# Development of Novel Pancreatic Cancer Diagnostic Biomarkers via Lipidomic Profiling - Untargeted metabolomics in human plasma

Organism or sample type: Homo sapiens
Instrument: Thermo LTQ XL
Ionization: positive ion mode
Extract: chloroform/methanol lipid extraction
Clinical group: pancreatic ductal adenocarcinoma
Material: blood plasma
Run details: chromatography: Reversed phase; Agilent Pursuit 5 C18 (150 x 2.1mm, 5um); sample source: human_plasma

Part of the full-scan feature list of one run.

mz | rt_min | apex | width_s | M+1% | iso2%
199.168 | 4.86 | 8.9e5 | 21 | - | -
104.115 | 4.88 | 4.9e5 | 5 | - | -
260.193 | 4.88 | 4.6e5 | 3 | - | -
326.340 | 4.94 | 1.0e7 | 4 | 24 | -
282.278 | 4.99 | 8.7e5 | 10 | - | -
270.278 | 4.99 | 3.8e6 | 3 | 18 | -
298.309 | 5.01 | 1.1e7 | 4 | 19 | -
352.356 | 5.03 | 9.6e5 | 3 | - | -
312.325 | 5.05 | 7.4e5 | 4 | - | -
360.322 | 5.15 | 2.4e6 | 5 | - | -
457.340 | 5.15 | 1.4e6 | 4 | - | -
98.984 | 5.15 | 1.0e6 | 3 | - | -
338.340 | 5.16 | 2.3e7 | 5 | 25 | -
435.358 | 5.16 | 1.9e7 | 5 | 27 | -
323.233 | 5.16 | 1.7e6 | 4 | - | -
340.356 | 5.21 | 4.4e6 | 4 | 24 | -
407.384 | 5.24 | 1.4e6 | 10 | - | -
366.322 | 5.25 | 7.9e5 | 3 | - | -
445.366 | 5.26 | 1.3e6 | 3 | - | -
391.283 | 5.26 | 1.1e6 | 31 | - | -
284.294 | 5.27 | 4.0e7 | 5 | 21 | 2
298.309 | 5.33 | 1.1e6 | 5 | - | -
199.168 | 5.34 | 7.1e5 | 53 | - | -
340.320 | 5.35 | 4.9e5 | 3 | - | -
287.221 | 5.38 | 6.2e5 | 48 | - | -
135.101 | 5.39 | 5.8e5 | 58 | - | -
260.193 | 5.46 | 5.2e5 | 15 | - | -
308.293 | 5.51 | 1.6e6 | 4 | - | -
301.140 | 5.52 | 3.0e6 | 37 | - | -
400.341 | 5.52 | 6.7e5 | 15 | - | -
281.171 | 5.53 | 5.9e5 | 29 | - | -
429.371 | 5.58 | 4.6e6 | 4 | 31 | -
431.350 | 5.58 | 1.3e6 | 4 | - | -
242.283 | 5.64 | 3.9e6 | 17 | 19 | -
340.356 | 5.64 | 7.7e5 | 3 | - | -
366.372 | 5.66 | 5.6e5 | 2 | - | -
675.541 | 5.72 | 1.3e6 | 5 | 39 | -
536.430 | 5.78 | 4.0e5 | 3 | - | -
442.352 | 5.82 | 1.6e6 | 5 | 27 | -
701.556 | 5.82 | 1.3e6 | 5 | 42 | -
258.278 | 5.88 | 1.8e7 | 23 | 17 | -
536.430 | 5.88 | 6.5e5 | 14 | - | -
302.143 | 5.88 | 3.8e5 | 3 | - | -
426.356 | 5.92 | 5.1e5 | 12 | - | -
391.283 | 5.93 | 5.4e5 | 15 | - | -
209.051 | 5.93 | 3.7e5 | 20 | - | -
429.371 | 5.96 | 4.8e5 | 3 | - | -
689.556 | 6.00 | 4.6e5 | 3 | - | -
281.171 | 6.03 | 5.1e5 | 13 | - | -
302.143 | 6.03 | 4.2e5 | 6 | - | -
260.192 | 6.05 | 3.2e5 | 10 | - | -
780.552 | 6.13 | 7.9e5 | 6 | 37 | -
281.171 | 6.18 | 2.5e5 | 4 | - | -
391.282 | 6.20 | 2.4e5 | 3 | - | -
104.114 | 6.23 | 3.1e5 | 28 | - | -
663.451 | 6.24 | 9.0e5 | 6 | 46 | -
703.572 | 6.29 | 2.9e6 | 5 | 41 | 9
806.566 | 6.35 | 4.9e5 | 8 | - | -
301.140 | 6.42 | 2.9e5 | 9 | - | -
209.051 | 6.42 | 1.8e5 | 4 | - | -
379.353 | 6.45 | 2.1e6 | 7 | 22 | -
782.567 | 6.49 | 6.8e5 | 6 | 45 | -
209.051 | 6.49 | 1.5e5 | 5 | - | -
760.573 | 6.58 | 1.3e5 | 5 | - | -
758.566 | 6.61 | 1.1e6 | 9 | 44 | -
195.035 | 6.70 | 2.1e5 | 7 | - | -
258.278 | 6.71 | 2.2e6 | 10 | 17 | -
209.051 | 6.71 | 3.0e5 | 11 | - | -
494.564 | 6.71 | 2.3e5 | 6 | - | -
281.171 | 6.71 | 2.3e5 | 4 | - | -
287.220 | 6.72 | 2.3e5 | 7 | - | -
429.371 | 6.73 | 9.0e5 | 6 | 26 | -
199.168 | 6.73 | 3.0e5 | 15 | - | -
808.581 | 6.76 | 2.1e5 | 5 | - | -
452.480 | 6.84 | 3.8e5 | 5 | - | -
784.581 | 6.87 | 1.5e6 | 5 | 50 | -
369.349 | 6.90 | 2.4e6 | 4 | 26 | -
61.064 | 6.92 | 3.3e6 | 11 | - | -
742.571 | 6.92 | 1.0e6 | 5 | 41 | -
768.587 | 6.95 | 1.4e6 | 4 | 46 | -
772.582 | 6.95 | 4.1e5 | 2 | - | -
149.023 | 6.97 | 1.0e6 | 6 | - | -
391.282 | 6.97 | 5.8e5 | 5 | - | -
199.168 | 6.97 | 4.5e5 | 6 | - | -
794.602 | 6.97 | 3.7e5 | 3 | - | -
281.171 | 6.97 | 3.1e5 | 4 | - | -
279.158 | 6.97 | 6.4e6 | 5 | 18 | -
301.140 | 6.97 | 1.8e6 | 5 | 17 | -
259.189 | 6.97 | 1.8e6 | 7 | - | -
205.085 | 6.97 | 1.3e6 | 5 | - | -
731.604 | 7.01 | 4.1e5 | 6 | 48 | -
834.597 | 7.04 | 1.8e5 | 4 | - | -
760.583 | 7.13 | 8.5e5 | 9 | 45 | -
810.599 | 7.24 | 4.7e5 | 6 | 42 | -
281.171 | 7.24 | 1.7e5 | 3 | - | -
260.192 | 7.26 | 1.7e5 | 7 | - | -
279.158 | 7.26 | 2.9e6 | 8 | 16 | -
301.140 | 7.26 | 6.6e5 | 8 | - | -
205.085 | 7.26 | 5.6e5 | 8 | - | -
287.221 | 7.26 | 2.2e5 | 8 | - | -
